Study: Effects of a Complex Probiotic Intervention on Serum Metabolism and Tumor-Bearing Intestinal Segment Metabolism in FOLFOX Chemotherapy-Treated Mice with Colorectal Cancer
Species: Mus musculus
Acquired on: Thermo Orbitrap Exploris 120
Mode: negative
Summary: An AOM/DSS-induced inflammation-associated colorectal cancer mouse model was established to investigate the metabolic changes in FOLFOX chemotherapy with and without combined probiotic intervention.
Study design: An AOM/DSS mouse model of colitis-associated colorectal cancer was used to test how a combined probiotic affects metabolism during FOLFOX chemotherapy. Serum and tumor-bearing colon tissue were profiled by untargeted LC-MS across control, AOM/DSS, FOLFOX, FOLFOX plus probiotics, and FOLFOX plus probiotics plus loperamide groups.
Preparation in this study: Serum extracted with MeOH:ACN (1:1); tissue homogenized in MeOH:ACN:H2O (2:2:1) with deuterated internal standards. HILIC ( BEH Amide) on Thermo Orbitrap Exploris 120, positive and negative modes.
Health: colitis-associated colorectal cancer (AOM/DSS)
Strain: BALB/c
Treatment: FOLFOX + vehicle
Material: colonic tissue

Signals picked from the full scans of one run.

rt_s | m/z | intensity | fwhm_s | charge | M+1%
107 | 907.529 | 6.6e5 | 3 | 1 | 54
107 | 525.294 | 6.1e5 | 4 | - | -
107 | 544.298 | 5.7e5 | 5 | - | -
107 | 927.616 | 5.7e5 | 3 | - | -
107 | 588.213 | 5.6e5 | 6 | - | -
107 | 83.025 | 5.6e5 | 26 | - | -
107 | 486.296 | 4.8e5 | 4 | - | -
107 | 925.602 | 4.7e5 | 3 | - | -
107 | 386.075 | 4.2e5 | 13 | - | -
107 | 398.163 | 4.1e5 | 5 | - | -
107 | 526.294 | 3.6e5 | 3 | - | -
107 | 104.034 | 3.4e5 | 13 | - | -
107 | 378.193 | 2.7e5 | 4 | - | -
107 | 86.024 | 2.2e5 | 17 | - | -
107 | 529.263 | 1.9e5 | 3 | - | -
107 | 209.066 | 1.5e5 | 10 | - | -
107 | 909.545 | 1.0e6 | 3 | 1 | 65
107 | 615.233 | 9.3e5 | 5 | - | -
107 | 572.240 | 8.8e5 | 6 | - | -
107 | 73.029 | 6.5e5 | 34 | - | -
107 | 488.089 | 5.4e5 | 28 | - | -
107 | 999.568 | 4.8e5 | 4 | - | -
107 | 536.261 | 4.1e5 | 4 | - | -
107 | 148.040 | 2.3e5 | 28 | - | -
107 | 392.118 | 2.1e5 | 6 | - | -
107 | 161.045 | 1.9e5 | 25 | - | -
108 | 545.197 | 1.6e6 | 4 | - | -
108 | 114.397 | 1.6e6 | 3 | - | -
108 | 993.620 | 9.7e5 | 3 | 1 | 51
108 | 98.395 | 7.2e5 | 4 | - | -
108 | 275.022 | 5.0e5 | 5 | - | -
108 | 98.506 | 3.8e5 | 3 | - | -
108 | 1001.580 | 3.7e5 | 3 | - | -
108 | 197.056 | 3.1e5 | 24 | - | -
109 | 1046.599 | 1.6e6 | 3 | 1 | 61
109 | 114.509 | 1.4e6 | 3 | - | -
109 | 514.585 | 1.2e6 | 5 | - | -
109 | 262.111 | 1.1e6 | 5 | - | -
109 | 614.205 | 7.8e5 | 3 | - | -
109 | 263.076 | 7.8e5 | 4 | - | -
